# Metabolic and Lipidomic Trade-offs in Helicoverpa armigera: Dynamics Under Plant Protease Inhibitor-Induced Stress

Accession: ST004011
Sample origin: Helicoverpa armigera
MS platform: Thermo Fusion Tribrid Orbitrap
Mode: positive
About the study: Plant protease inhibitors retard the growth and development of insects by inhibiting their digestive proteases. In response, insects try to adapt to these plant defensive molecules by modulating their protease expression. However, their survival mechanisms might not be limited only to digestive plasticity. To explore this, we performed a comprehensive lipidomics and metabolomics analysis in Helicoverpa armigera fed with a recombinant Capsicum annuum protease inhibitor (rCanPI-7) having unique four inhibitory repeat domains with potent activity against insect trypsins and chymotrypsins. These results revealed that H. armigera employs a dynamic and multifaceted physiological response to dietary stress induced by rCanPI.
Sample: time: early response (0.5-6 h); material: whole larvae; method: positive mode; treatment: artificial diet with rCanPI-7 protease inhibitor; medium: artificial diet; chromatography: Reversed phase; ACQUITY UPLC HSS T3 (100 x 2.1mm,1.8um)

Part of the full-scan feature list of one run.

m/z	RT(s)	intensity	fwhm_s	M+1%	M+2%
647.496	511	2.2e5	13	41	21
937.574	511	1.7e5	7	63	-
714.547	511	1.6e5	12	-	-
741.486	511	1.4e5	6	-	-
719.503	511	1.3e5	10	-	-
741.547	511	8.9e4	12	-	-
643.450	511	6.0e4	17	-	-
922.440	511	5.7e4	15	-	-
582.470	511	5.5e4	11	-	-
531.437	511	5.2e4	26	-	-
473.396	511	4.8e4	121	-	-
269.209	511	4.6e4	23	-	-
976.738	511	4.3e4	12	-	-
588.507	511	4.0e4	12	-	-
681.537	513	9.3e5	26	44	10
633.505	513	5.8e5	17	39	-
484.443	513	1.8e5	19	-	-
664.511	513	1.7e5	21	52	-
311.183	513	1.3e5	19	-	-
337.271	513	9.2e4	37	-	-
696.573	513	8.7e4	17	-	-
775.527	513	6.5e4	25	-	-
552.480	513	6.4e4	15	-	-
384.381	513	6.1e4	19	-	-
555.852	513	5.5e4	35	-	-
278.218	513	5.3e4	47	-	-
360.321	514	1.1e6	12	23	-
697.654	514	3.5e5	12	54	18
586.537	514	1.1e5	10	-	-
812.044	514	6.5e4	13	-	-
333.165	514	6.0e4	28	-	-
517.383	514	4.7e4	15	-	-
422.879	514	4.3e4	24	-	-
321.313	517	1.8e5	12	-	-
669.466	517	1.4e5	41	-	-
962.669	517	1.4e5	6	-	-
955.564	519	3.8e5	12	64	19
429.370	519	2.2e5	10	33	-
730.497	519	2.1e5	23	45	-
794.526	519	2.0e5	21	45	-
961.646	519	1.5e5	10	-	-
774.523	519	1.4e5	25	-	-
766.703	519	1.1e5	8	-	-
538.443	519	4.8e4	9	-	-
405.369	519	4.3e4	26	-	-
974.723	519	4.1e4	15	-	-
657.478	520	2.7e5	13	32	-
898.539	520	2.2e5	23	51	21
766.461	520	2.1e5	19	51	15
580.430	520	1.5e5	13	30	-
395.365	520	1.3e5	17	22	-
379.257	520	1.1e5	17	-	-
543.399	520	1.0e5	11	-	-
789.529	520	6.7e4	12	66	-
605.461	520	6.1e4	17	-	-
482.382	520	5.9e4	11	-	-
508.455	520	5.8e4	23	-	-
702.209	520	5.8e4	15	-	-
830.492	520	5.2e4	21	-	-
679.461	520	5.2e4	30	-	-
874.539	522	6.6e5	18	50	16
782.564	522	2.8e5	23	50	-
714.503	522	2.2e5	23	40	-
689.471	522	1.3e5	21	45	-
393.370	522	7.0e4	13	-	-
826.591	522	6.9e4	36	63	-
769.512	522	5.7e4	9	-	-
431.193	522	4.6e4	9	-	-
890.544	522	4.5e4	32	-	-
760.534	522	4.0e4	19	-	-
756.513	524	7.6e5	20	45	-
647.508	524	4.3e5	17	39	-
857.512	524	1.0e5	17	46	-
879.494	524	9.2e4	17	-	-
767.516	524	6.2e4	20	69	-
383.349	524	4.7e4	17	-	-
683.493	526	1.7e5	13	43	-
695.552	526	8.1e4	60	52	-
888.528	526	4.5e4	20	-	-
419.313	528	4.9e5	34	-	-
441.295	528	3.5e5	33	29	-
409.326	528	7.8e4	13	-	-
664.530	530	2.3e5	13	-	-
591.400	530	2.0e5	11	36	-
707.493	530	1.2e5	13	44	-
596.448	530	1.1e5	11	-	-
601.311	530	7.5e4	11	-	-
723.490	530	6.8e4	26	68	-
579.329	530	6.3e4	13	-	-
744.536	530	5.8e4	11	-	-
693.537	530	5.0e4	17	-	-
685.511	531	8.6e5	13	42	-
740.518	531	6.8e5	20	42	12
405.272	531	3.2e5	13	26	-
454.495	531	2.0e5	13	34	-
265.251	531	8.8e4	13	-	-
806.492	531	7.3e4	18	67	-
745.502	531	5.7e4	24	111	-
690.546	533	6.6e5	9	24	-
468.474	533	5.4e5	13	34	6
784.486	533	4.4e5	13	42	12
297.277	533	3.7e5	13	21	-
826.533	533	3.0e5	15	52	18
579.495	533	2.4e5	22	-	-
420.316	533	1.5e5	36	-	-
782.492	533	1.2e5	11	46	-
558.379	533	7.5e4	11	-	-
464.428	533	4.9e4	24	-	-
618.542	533	4.4e4	11	-	-
403.352	535	8.3e5	13	25	-
398.396	535	3.9e5	13	29	-
536.500	535	2.5e5	13	33	-
510.485	535	1.2e5	30	41	-
425.407	535	1.1e5	13	-	-
365.375	535	1.0e5	17	-	-
612.443	535	9.3e4	9	-	-
426.428	535	6.3e4	17	-	-
701.477	535	6.0e4	18	66	-
447.344	535	5.9e4	34	-	-
393.334	535	5.9e4	13	-	-
502.341	535	5.7e4	11	-	-
419.325	535	5.6e4	15	-	-
617.399	535	5.2e4	13	-	-
727.505	535	4.3e4	9	-	-
731.490	537	5.5e5	15	44	9
659.509	537	1.2e5	17	38	-
935.451	537	8.3e4	13	49	-
729.574	537	7.8e4	13	56	-
399.344	537	7.6e4	26	-	-
857.435	537	6.0e4	11	-	-
1003.438	537	6.0e4	13	-	-
613.479	537	4.3e4	18	-	-
786.523	539	2.0e5	13	50	-
799.478	539	1.9e5	15	53	-
867.464	539	1.3e5	15	55	-
398.342	539	1.1e5	15	-	-
789.448	539	8.1e4	15	41	-
778.555	539	7.9e4	13	49	-
936.614	539	5.2e4	9	-	-
670.464	541	3.5e5	13	44	-
760.543	541	8.4e4	26	-	-
429.333	541	6.8e4	11	-	-
586.500	543	6.6e5	22	39	8
760.487	543	2.1e5	13	52	-
597.505	543	1.2e5	33	33	-
716.563	543	1.1e5	13	44	-
651.456	543	7.1e4	18	-	-
684.537	543	5.8e4	17	-	-
420.402	543	5.4e4	22	-	-
683.554	543	5.2e4	17	-	-
745.581	543	4.7e4	15	-	-
710.474	543	4.2e4	11	-	-
365.302	543	4.1e4	11	-	-
721.518	543	4.0e4	11	-	-
752.518	544	6.2e5	17	45	12
820.602	544	3.7e5	15	50	14
488.391	544	1.9e5	13	29	-
689.518	544	1.1e5	17	38	-
641.486	544	1.0e5	13	47	-
824.515	544	8.1e4	17	55	-
707.440	544	4.8e4	30	-	-
475.427	544	4.4e4	7	-	-
533.429	544	4.4e4	7	-	-
493.347	546	1.1e5	13	38	-
500.464	546	6.7e4	33	-	-
744.536	546	6.7e4	13	-	-
505.422	546	5.6e4	15	-	-
493.437	546	5.1e4	7	-	-
536.427	546	5.0e4	28	-	-
747.597	546	4.1e4	13	-	-
359.349	546	4.1e4	20	-	-
498.485	548	9.1e5	17	31	6
507.437	548	7.7e4	15	-	-
547.516	548	7.6e4	9	-	-
689.493	548	6.1e4	24	-	-
620.490	548	5.0e4	44	-	-
981.694	548	4.7e4	30	-	-
640.457	548	4.6e4	11	-	-
414.267	548	4.5e4	56	-	-
591.456	550	3.8e5	28	-	-
505.287	550	2.3e5	11	33	-
547.430	550	1.0e5	13	-	-
610.464	550	9.5e4	9	-	-
566.885	550	8.8e4	37	-	-
522.313	550	8.2e4	11	-	-
525.448	550	5.6e4	13	-	-
569.474	550	5.5e4	15	-	-
433.328	550	4.3e4	19	-	-
604.460	550	4.1e4	9	-	-
617.471	552	1.0e6	26	39	-
407.386	552	6.3e5	15	28	-
637.511	552	3.8e5	28	40	-
742.578	552	3.7e5	13	48	-
758.469	552	1.9e5	13	48	-
747.534	552	1.5e5	17	62	-
595.489	552	1.2e5	19	-	-
770.529	552	1.1e5	15	-	-
599.425	552	8.9e4	15	-	-
780.450	552	8.5e4	11	-	-
659.493	552	7.7e4	26	-	-
640.547	552	7.0e4	37	-	-
792.571	552	6.7e4	22	34	-
639.528	552	6.1e4	32	-	-
573.426	552	6.1e4	9	-	-
451.423	552	5.0e4	9	-	-
633.445	552	4.3e4	20	-	-
407.364	554	7.6e5	13	31	-
649.511	554	2.4e5	17	58	-
429.367	554	2.2e5	15	33	-
442.401	554	1.9e5	13	39	-
595.408	554	1.8e5	13	32	-
424.412	554	1.5e5	15	31	-
667.412	554	8.4e4	11	-	-
631.523	554	6.8e4	11	-	-
786.559	554	6.5e4	35	67	-
702.859	554	4.6e4	46	-	-
343.297	554	4.2e4	9	-	-
523.351	556	8.3e5	13	35	7
530.453	556	6.3e5	13	42	7
529.433	556	3.9e5	15	40	12
645.466	556	1.3e5	22	39	-
868.503	556	1.1e5	15	-	-
502.401	556	9.1e4	11	-	-
528.435	556	8.2e4	13	-	-
540.423	556	7.3e4	13	-	-
778.491	556	6.9e4	15	-	-
830.549	556	6.0e4	30	-	-
339.302	556	4.9e4	9	-	-
577.865	556	4.5e4	63	-	-
654.535	556	4.4e4	17	-	-
541.563	557	9.4e5	13	36	6
758.529	557	7.8e5	17	46	9
702.503	557	7.3e5	17	45	13
800.516	557	6.6e5	15	46	-
479.527	557	2.4e5	15	27	-
776.574	557	2.1e5	13	36	36
434.303	557	1.2e5	11	-	-
429.348	557	1.2e5	9	-	-
366.370	557	9.0e4	13	-	-
601.440	557	8.8e4	32	46	-
780.512	557	8.2e4	19	47	-
625.520	557	6.3e4	17	-	-
599.376	557	6.1e4	46	-	-
789.578	557	5.4e4	19	-	-
771.532	557	4.4e4	15	-	-
624.843	557	4.2e4	58	-	-
850.539	559	6.9e5	19	44	11
644.542	559	4.6e5	13	39	8
653.437	559	4.0e5	13	43	-
698.495	559	2.6e5	13	38	-
833.512	559	1.9e5	13	-	-
855.494	559	1.5e5	19	50	-
697.474	559	1.4e5	13	-	-
619.476	559	1.1e5	13	-	-
606.506	559	1.1e5	41	-	-
877.477	559	9.3e4	19	-	-
408.291	559	8.8e4	17	-	-
675.420	559	7.3e4	13	43	-
885.462	559	6.1e4	17	-	-
665.471	559	6.0e4	20	-	-
715.534	559	5.4e4	19	-	-
627.515	559	5.1e4	15	-	-
963.683	559	4.5e4	30	-	-
467.800	559	4.1e4	56	-	-
859.528	561	2.4e5	22	55	-
631.477	561	2.4e5	15	30	-
900.554	561	2.2e5	17	51	-
590.473	561	1.6e5	33	45	-
760.590	561	1.1e5	15	42	-
691.559	561	1.1e5	28	-	-
609.505	561	8.1e4	20	-	-
611.461	561	5.3e4	32	-	-
621.389	561	4.4e4	60	-	-
421.326	561	4.2e4	35	-	-
687.456	561	4.1e4	7	-	-
635.520	563	2.2e5	20	38	-
697.568	563	1.6e5	24	51	-
732.513	563	8.9e4	22	50	-
368.386	565	8.2e5	15	27	-
647.482	565	6.6e5	26	36	-
642.526	565	3.1e5	15	37	-
881.511	565	3.1e5	24	53	14
691.487	565	1.9e5	24	44	-
726.503	565	1.4e5	22	45	-
903.491	565	1.3e5	19	55	-
653.530	565	1.1e5	24	-	-
678.522	565	7.6e4	22	-	-
724.486	565	6.5e4	21	-	-
581.450	565	5.1e4	15	-	-
533.839	565	4.6e4	63	-	-
607.509	565	4.5e4	30	-	-
661.524	567	7.2e5	15	41	-
395.386	567	6.4e5	13	29	-
379.257	567	1.7e5	20	34	-
721.540	567	7.9e4	11	-	-
482.527	567	7.1e4	9	-	-
725.491	567	7.0e4	7	-	-
683.507	567	5.8e4	7	-	-
879.564	567	5.5e4	11	-	-
650.532	569	9.1e5	15	40	7
615.495	569	8.2e5	15	40	11
279.230	569	7.3e5	19	-	-
822.557	569	3.4e5	22	49	-
621.516	569	3.2e5	17	44	-
627.457	569	2.7e5	24	40	-
417.367	569	2.3e5	15	32	-
677.542	569	2.0e5	17	45	-
622.538	569	1.9e5	24	-	-
517.341	569	9.4e4	9	-	-
497.538	569	8.4e4	13	-	-
419.349	569	7.8e4	9	-	-
678.562	569	7.3e4	15	-	-
632.520	569	6.6e4	15	-	-
763.493	569	6.2e4	11	-	-
698.589	569	6.1e4	19	-	-
538.443	569	5.2e4	26	-	-
440.443	569	5.1e4	7	-	-
597.484	569	4.8e4	22	-	-
568.582	569	4.5e4	15	-	-
261.219	569	4.3e4	19	-	-
686.473	570	5.5e5	15	42	10
691.534	570	5.4e5	15	46	12
695.506	570	4.6e5	15	33	11
766.535	570	4.4e5	19	51	14
613.480	570	3.9e5	15	56	-
596.513	570	2.1e5	22	-	-
794.529	570	1.8e5	17	49	-
621.443	570	1.8e5	20	45	-
615.435	570	1.4e5	13	32	-
616.417	570	1.3e5	11	44	-
620.504	570	8.6e4	11	-	-
689.431	570	7.5e4	24	-	-
828.549	570	7.0e4	15	72	-
621.372	570	6.9e4	9	-	-
663.450	570	6.8e4	146	-	-
640.511	570	6.7e4	37	-	-
808.508	570	6.6e4	9	-	-
606.476	570	6.3e4	15	-	-
815.549	570	6.3e4	7	-	-
976.739	570	5.6e4	9	-	-
758.492	570	5.4e4	7	-	-
760.545	570	5.4e4	17	-	-
713.515	570	5.2e4	9	-	-
613.419	570	5.1e4	15	-	-
543.399	570	5.1e4	22	-	-
762.560	570	5.0e4	13	-	-
826.591	570	4.8e4	9	-	-
298.244	570	4.7e4	24	-	-
622.502	572	2.6e5	28	-	-
595.429	572	8.5e4	33	-	-
505.542	572	5.3e4	13	-	-
520.337	572	4.4e4	13	-	-
599.390	572	4.2e4	7	-	-
762.526	574	6.9e5	17	45	-
750.503	574	2.3e5	22	54	-
614.569	574	2.1e5	17	-	-
745.499	574	1.6e5	17	-	-
573.485	574	1.6e5	13	-	-
661.511	574	1.5e5	11	-	-
613.622	574	1.3e5	13	-	-
567.579	574	1.3e5	24	-	-
767.481	574	1.2e5	17	-	-
828.474	574	7.2e4	15	-	-
577.441	574	5.2e4	7	-	-
818.588	576	5.0e5	15	50	-
669.447	576	2.5e5	15	36	-
405.274	576	2.4e5	17	-	-
523.434	576	9.5e4	22	-	-
794.501	576	7.9e4	13	-	-
784.511	578	1.1e6	20	37	14
648.518	578	1.1e6	18	46	-
788.542	578	9.6e5	18	70	10
631.491	578	9.6e5	22	38	-
703.537	578	3.6e5	20	44	-
293.211	578	2.6e5	24	-	-
630.478	578	2.6e5	15	-	-
709.572	578	2.5e5	29	40	-
599.504	578	2.2e5	40	-	-
545.417	578	2.2e5	16	-	-
605.473	578	2.1e5	24	-	-
333.298	578	2.1e5	416	-	-
482.492	578	2.0e5	13	-	-
806.492	578	1.7e5	18	-	-
305.267	578	1.7e5	293	-	-
533.456	578	1.6e5	35	-	-
412.413	578	1.6e5	26	-	-
771.516	578	1.5e5	16	-	-
708.498	578	1.2e5	9	-	-
534.460	578	1.1e5	15	-	-
322.294	578	9.1e4	17	-	-
467.299	578	8.6e4	116	-	-
281.247	578	8.4e4	13	-	-
463.144	580	5.0e5	219	-	-
464.141	580	3.1e5	323	-	-
533.341	580	2.5e5	27	-	-
511.328	580	2.4e5	20	-	-
395.350	580	2.2e5	7	-	-
571.433	580	2.1e5	15	-	-
589.480	580	1.5e5	39	-	-
489.815	580	1.4e5	13	-	-
